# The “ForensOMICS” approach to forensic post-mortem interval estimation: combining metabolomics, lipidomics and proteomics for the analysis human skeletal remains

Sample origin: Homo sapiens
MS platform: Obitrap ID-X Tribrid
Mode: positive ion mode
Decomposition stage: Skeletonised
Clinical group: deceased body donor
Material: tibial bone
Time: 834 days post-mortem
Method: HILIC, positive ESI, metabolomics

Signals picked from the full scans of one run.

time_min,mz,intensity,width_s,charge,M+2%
2.92,887.6075,9.0e4,13,-,-
2.92,568.4765,9.0e4,3,-,-
2.92,866.0955,8.9e4,6,-,-
2.92,877.6623,8.6e4,15,-,-
2.92,274.2732,8.3e4,5,-,-
2.92,524.7071,8.0e4,7,-,-
2.92,372.2233,7.7e4,6,-,-
2.92,452.3937,7.6e4,15,-,-
2.92,685.5634,7.5e4,4,-,-
2.92,202.1180,7.4e4,5,-,-
2.92,784.4878,7.4e4,8,-,-
2.92,162.1271,7.3e4,6,-,-
2.92,293.1578,7.1e4,4,-,-
2.92,277.1901,7.0e4,4,-,-
2.92,379.2483,6.5e4,8,-,-
2.92,239.1746,6.2e4,9,-,-
2.92,614.4817,6.0e4,16,-,-
2.92,310.1251,5.6e4,3,-,-
2.92,713.0078,5.4e4,10,-,-
2.92,157.0966,5.3e4,5,-,-
2.92,274.1641,5.3e4,2,-,-
2.92,380.3367,5.2e4,4,-,-
2.92,892.5396,5.2e4,6,-,-
2.93,110.0596,1.2e5,4,-,-
2.93,130.1617,8.0e4,5,-,-
2.94,328.1858,9.6e4,4,-,-
2.94,350.1680,8.7e4,4,-,-
2.94,126.0909,6.0e4,2,-,-
2.94,220.1172,5.9e4,4,-,-
2.95,173.4625,2.1e5,3,-,-
2.95,326.2315,1.7e5,5,-,-
2.95,343.1606,1.6e5,5,-,-
2.95,191.0920,1.5e5,4,-,-
2.95,286.1388,1.4e5,5,-,-
2.95,344.2423,1.3e5,5,-,-
2.95,254.1127,9.4e4,9,-,-
2.95,183.0758,6.6e4,14,-,-
2.95,388.2191,5.2e4,3,-,-
2.96,929.5734,2.3e5,8,1,-
2.96,951.5871,1.9e5,9,1,-
2.96,365.1428,1.3e5,4,-,-
2.96,308.1209,8.1e4,5,-,-
2.96,344.1921,7.1e4,2,-,-
2.96,166.0857,5.6e4,3,-,-
2.96,170.0959,5.0e4,3,-,-
2.97,384.2353,2.9e5,6,1,-
2.97,167.0809,1.3e5,6,-,-
2.97,173.4585,1.2e5,5,-,-
2.97,252.0948,1.0e5,4,-,-
2.97,160.0962,9.7e4,5,-,-
2.97,230.1127,8.6e4,3,-,-
2.97,407.3109,6.1e4,2,-,-
2.97,213.0862,5.6e4,6,-,-
2.98,300.1544,2.0e5,4,-,-
2.98,641.0710,2.0e5,7,-,-
2.98,286.1752,1.7e5,5,-,-
2.98,322.1363,7.6e4,4,-,-
2.99,655.0778,2.8e5,8,-,-
2.99,267.1306,2.7e5,4,-,-
2.99,313.1857,1.6e5,10,-,-
2.99,655.7467,1.4e5,5,-,-
2.99,308.1571,1.3e5,5,-,-
2.99,103.0860,1.2e5,2,-,-
2.99,421.1690,8.7e4,4,-,-
2.99,244.2262,7.2e4,3,-,-
2.99,371.2397,6.6e4,8,-,-
3.00,335.1679,1.8e5,5,-,-
3.00,264.1312,1.3e5,3,-,-
3.00,309.1526,9.5e4,6,-,-
3.00,399.1868,8.3e4,5,-,-
3.00,472.2752,8.2e4,4,-,-
3.00,528.8363,7.4e4,8,-,-
3.00,381.2129,6.5e4,11,-,-
3.00,214.1178,6.4e4,3,-,-
3.00,167.1061,5.4e4,3,-,-
3.01,367.1971,1.0e5,9,-,-
3.01,505.2736,9.2e4,2,-,-
3.01,143.0810,8.0e4,5,-,-
3.01,270.1075,5.7e4,9,-,-
3.02,655.4123,3.5e5,6,-,-
3.02,483.2916,2.9e5,3,-,-
3.02,242.2107,2.1e5,5,-,-
3.02,669.7533,2.0e5,8,3,-
3.02,684.4281,1.4e5,5,3,-
3.02,952.0879,1.4e5,7,-,-
3.02,335.1316,1.3e5,13,-,-
3.02,973.5997,1.2e5,5,2,-
3.02,166.0970,1.2e5,4,-,-
3.02,299.1705,1.1e5,5,-,-
3.02,656.0810,1.1e5,6,-,-
3.02,321.1533,1.0e5,4,-,-
3.02,513.2904,9.5e4,3,-,-
3.02,418.2640,8.7e4,4,-,-
3.02,406.2055,8.7e4,5,-,-
3.02,995.6130,8.6e4,5,2,-
3.02,553.2828,8.4e4,4,-,-
3.02,280.0894,8.2e4,6,-,-
3.02,304.1281,8.0e4,4,-,-
3.02,817.6416,7.8e4,24,-,-
3.02,534.3861,7.7e4,8,-,-
3.02,343.1370,7.5e4,5,-,-
3.02,699.1038,6.4e4,5,-,-
3.02,305.1563,6.3e4,15,-,-
3.03,357.2118,6.2e4,11,-,-
3.03,266.1105,6.1e4,9,-,-
3.03,363.1634,6.0e4,5,-,-
3.03,146.0937,5.8e4,3,-,-
3.03,374.2382,5.5e4,6,-,-
3.03,328.1147,5.4e4,9,-,-
3.03,301.1862,5.1e4,3,-,-
3.03,793.0622,5.1e4,4,-,-
3.04,323.1316,2.2e5,4,-,-
3.04,420.2212,1.1e5,5,-,-
3.04,227.1019,7.5e4,6,-,-
3.04,142.0970,5.7e4,5,-,-
3.04,601.2926,5.4e4,5,-,-
3.04,699.7730,5.3e4,2,-,-
3.05,156.1126,2.0e5,4,-,-
3.05,301.1497,1.8e5,5,-,-
3.05,243.1695,1.4e5,4,-,-
3.05,255.1413,1.3e5,7,-,-
3.05,699.4383,9.3e4,4,-,-
3.05,346.2078,8.9e4,5,-,-
3.05,384.2235,7.9e4,6,-,-
3.05,100.0753,5.3e4,3,-,-
3.05,244.1284,5.2e4,5,-,-
3.06,371.3264,2.2e5,5,1,-
3.06,398.2392,9.8e4,5,-,-
3.06,186.0867,7.4e4,6,-,-
3.06,134.0959,6.3e4,3,-,-
3.06,427.2179,5.6e4,7,-,-
3.07,355.1969,1.2e5,5,-,-
3.07,340.2588,8.6e4,4,-,-
3.07,394.2059,8.6e4,5,-,-
3.07,202.1795,8.0e4,3,-,-
3.07,372.2236,7.9e4,6,-,-
3.07,518.0806,6.3e4,6,-,-
3.07,258.1076,6.3e4,9,-,-
3.07,240.0970,5.4e4,5,-,-
3.08,236.1273,1.5e5,8,-,-
3.08,298.0959,1.3e5,4,-,-
3.08,297.1588,1.2e5,3,-,-
3.08,449.2386,1.1e5,4,-,-
3.08,255.1332,8.3e4,4,-,-
3.08,298.1388,6.3e4,10,-,-
3.08,258.1440,6.1e4,5,-,-
3.08,395.1917,6.0e4,5,-,-
3.08,201.1227,5.4e4,6,-,-
3.09,270.1440,3.5e5,5,-,-
3.09,325.1860,3.3e5,4,1,-
3.09,335.2167,1.6e5,5,-,-
3.09,149.0704,9.2e4,8,-,-
3.09,383.2398,6.6e4,3,-,-
3.09,229.1175,6.5e4,5,-,-
3.09,269.1123,6.4e4,4,-,-
3.09,170.0806,4.9e4,9,-,-
3.10,300.1545,2.5e5,4,-,-
3.10,112.0753,1.2e5,4,-,-
3.10,261.0951,1.0e5,4,-,-
3.10,136.1116,8.7e4,7,-,-
3.10,222.0865,6.0e4,3,-,-
3.10,268.1279,5.6e4,8,-,-
3.11,167.0810,2.3e5,4,-,-
3.11,578.3365,2.1e5,5,1,-
3.11,140.0701,1.5e5,4,-,-
3.11,622.3622,1.3e5,6,1,-
3.11,313.1497,1.2e5,4,-,-
3.11,157.0967,1.1e5,6,-,-
3.11,666.3887,1.1e5,5,-,-
3.11,239.1131,7.4e4,4,-,-
3.11,151.0497,6.3e4,4,-,-
3.12,306.1051,1.4e5,4,-,-
3.12,329.1809,1.3e5,4,-,-
3.12,296.1595,1.2e5,7,-,-
3.12,127.1225,1.1e5,4,-,-
3.12,399.2231,8.3e4,5,-,-
3.12,710.4144,7.4e4,5,-,-
3.12,141.0653,7.0e4,5,-,-
3.12,113.0705,6.7e4,6,-,-
3.12,158.0807,5.3e4,12,-,-
3.12,339.2020,5.1e4,6,-,-
3.12,490.2848,3.4e5,5,1,-
3.12,534.3107,2.7e5,4,1,-
3.12,222.1481,2.6e5,4,1,-
3.12,185.0914,1.2e5,6,-,-
3.12,202.1180,8.1e4,4,-,-
3.12,199.0707,6.5e4,6,-,-
3.12,140.1429,5.5e4,3,-,-
3.12,111.0549,4.9e4,5,-,-
3.13,204.1336,2.0e5,4,-,-
3.13,224.1001,2.0e5,5,-,-
3.13,192.1377,1.7e5,5,-,-
3.13,125.1069,1.4e5,5,-,-
3.13,110.0596,1.3e5,4,-,-
3.13,152.0701,9.4e4,4,-,-
3.13,236.1637,7.9e4,3,-,-
3.13,452.2770,6.3e4,5,-,-
3.13,173.0915,6.0e4,4,-,-
3.13,195.1122,5.7e4,6,-,-
3.13,342.1766,5.6e4,4,-,-
